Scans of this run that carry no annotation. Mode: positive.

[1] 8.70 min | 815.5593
815.5649:100 813.5831:17 813.0829:17 117.0879:8 186.1260:7 175.1337:6 796.5403:6 389.2502:6 583.3898:6 563.3815:5

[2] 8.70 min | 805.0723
117.0911:100 175.1337:54 233.1756:32 244.1641:26 365.1374:26 215.1424:24 679.4594:21 273.1901:20 99.0790:19 803.5329:19

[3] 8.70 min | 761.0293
87.0448:100 757.5120:94 758.0137:79 233.1727:51 117.0929:49 756.9952:46 258.1619:42 200.1242:36 337.1055:33 101.0688:31

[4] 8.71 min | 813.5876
813.5817:100 117.0930:50 175.1322:41 273.1880:30 186.1256:25 157.1055:22 679.4622:22 809.5850:21 215.1456:20 497.3277:20

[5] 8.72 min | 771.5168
771.5192:100 769.0447:28 769.5388:19 87.0451:13 260.2400:8 748.5071:8 768.5162:8 233.1790:7 184.0744:7 337.1018:6

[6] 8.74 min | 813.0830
813.0826:100 175.1335:31 117.0885:24 621.4243:23 563.3804:23 233.1733:22 505.3288:19 679.4540:19 737.4964:19 810.6062:17

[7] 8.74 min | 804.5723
117.0898:100 175.1333:86 244.1644:65 233.1767:59 186.1244:51 273.1861:48 389.2523:41 101.0954:33 447.2951:32 215.1469:32

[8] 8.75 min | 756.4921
756.4943:100 754.0194:31 754.5152:29 87.0432:22 337.1059:9 733.4880:8 754.5972:6 258.1639:5 733.9990:5 365.1287:5

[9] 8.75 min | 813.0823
813.0842:100 175.1313:20 117.0907:17 621.4174:16 233.1750:14 810.6035:14 389.2482:13 563.3744:13 804.5753:12 186.1222:12

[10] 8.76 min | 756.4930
756.4937:100 754.0136:36 754.5132:26 87.0440:23 337.1066:12 200.1193:8 184.0718:5 733.4844:4 117.0901:4 753.5467:4

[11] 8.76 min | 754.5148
754.5147:100 87.0437:96 337.1031:42 752.0457:30 752.5472:25 751.5408:24 733.4953:23 203.1288:21 200.1244:18 733.9894:14

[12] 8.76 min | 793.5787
117.0904:100 233.1753:56 115.0739:54 175.1322:53 262.1960:51 108.0864:37 204.1541:30 166.1298:28 791.5663:24 137.1098:21

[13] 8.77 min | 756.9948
756.9941:100 754.5185:33 754.0123:31 87.0442:27 755.0144:14 337.1037:11 733.9913:7 755.4756:6 753.5745:5 203.1248:5

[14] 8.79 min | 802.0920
117.0912:100 273.1870:64 175.1318:55 447.2939:49 215.1448:49 244.1668:49 99.0801:42 505.3341:42 233.1745:42 563.3773:35

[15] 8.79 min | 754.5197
754.5192:100 87.0450:47 751.5776:38 337.1057:32 752.5360:20 203.1289:18 733.4944:13 733.9885:13 184.0735:13 752.4855:12

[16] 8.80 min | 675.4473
365.1329:100 675.4492:78 337.1036:47 673.4625:26 672.9671:19 117.0918:11 157.1221:10 233.1758:5 177.1197:4 123.0774:4

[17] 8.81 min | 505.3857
505.3868:100 503.2808:19 503.3604:6 503.3979:6 153.0971:4 284.3002:3 365.1342:3 503.1792:3 189.1334:3 502.4856:3

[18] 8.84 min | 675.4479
365.1352:100 675.4492:53 337.1046:46 673.4724:30 672.9674:16 157.1196:13 672.5194:10 87.0418:7 338.1022:7 673.5486:6

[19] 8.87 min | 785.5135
785.5187:100 783.5372:45 783.0363:26 87.0427:21 763.5089:10 762.5184:9 763.0143:7 365.1340:6 117.0896:5 203.1323:5

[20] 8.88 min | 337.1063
337.1039:100 314.3218:1 137.1322:1 113.1374:1 111.1143:1 151.0969:1 167.9264:1

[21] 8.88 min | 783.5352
87.0437:100 783.5369:63 780.5654:25 762.5013:19 781.5701:17 763.0054:15 781.0677:14 781.0303:13 203.1264:13 779.5384:10

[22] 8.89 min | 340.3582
340.3573:100 338.1077:21 338.3456:6 163.0742:4 321.3120:2 102.0900:2 105.0341:1 97.0983:1 214.2075:1 158.1500:1

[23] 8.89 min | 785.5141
785.5145:100 783.5411:31 783.0367:28 87.0439:23 763.0176:7 762.5098:7 200.1216:7 101.0957:3 203.1234:3 417.2461:3

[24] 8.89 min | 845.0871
845.0845:100 842.6061:20 842.1104:19 843.5804:13 117.0919:8 841.5809:8 843.0979:8 365.1394:5 233.1774:5 505.3304:3

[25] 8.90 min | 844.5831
844.5828:100 842.1017:20 842.6066:19 117.0909:6 841.5700:6 621.4149:4 175.1317:4 563.3774:4 244.1690:2 302.2062:2

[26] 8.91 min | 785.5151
785.5166:100 783.0362:33 783.5429:32 87.0444:27 762.5046:6 203.1274:5 200.1190:5 417.2459:4 782.9683:3 763.0054:3

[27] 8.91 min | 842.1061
842.1108:100 175.1310:30 117.0908:27 839.5908:21 563.3738:16 337.1026:15 505.3435:15 233.1760:15 99.0798:14 365.1418:13

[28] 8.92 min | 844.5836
844.5820:100 842.6080:21 842.1052:20 117.0897:4 563.3774:3 273.1865:2 175.1321:2 841.5801:2 505.3292:2 244.1638:2

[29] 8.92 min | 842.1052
842.1032:100 117.0903:38 563.3851:26 621.4189:22 302.2087:22 839.6265:22 795.5573:20 389.2496:17 175.1350:16 233.1720:16

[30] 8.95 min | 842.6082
842.6061:100 117.0903:25 621.4188:23 447.2945:21 563.3817:20 175.1327:18 679.4651:18 737.5063:14 841.0992:14 505.3394:13

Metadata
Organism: Homo sapiens
Mass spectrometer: maXis
Sample: material: feces
Data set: Danone fermentation study
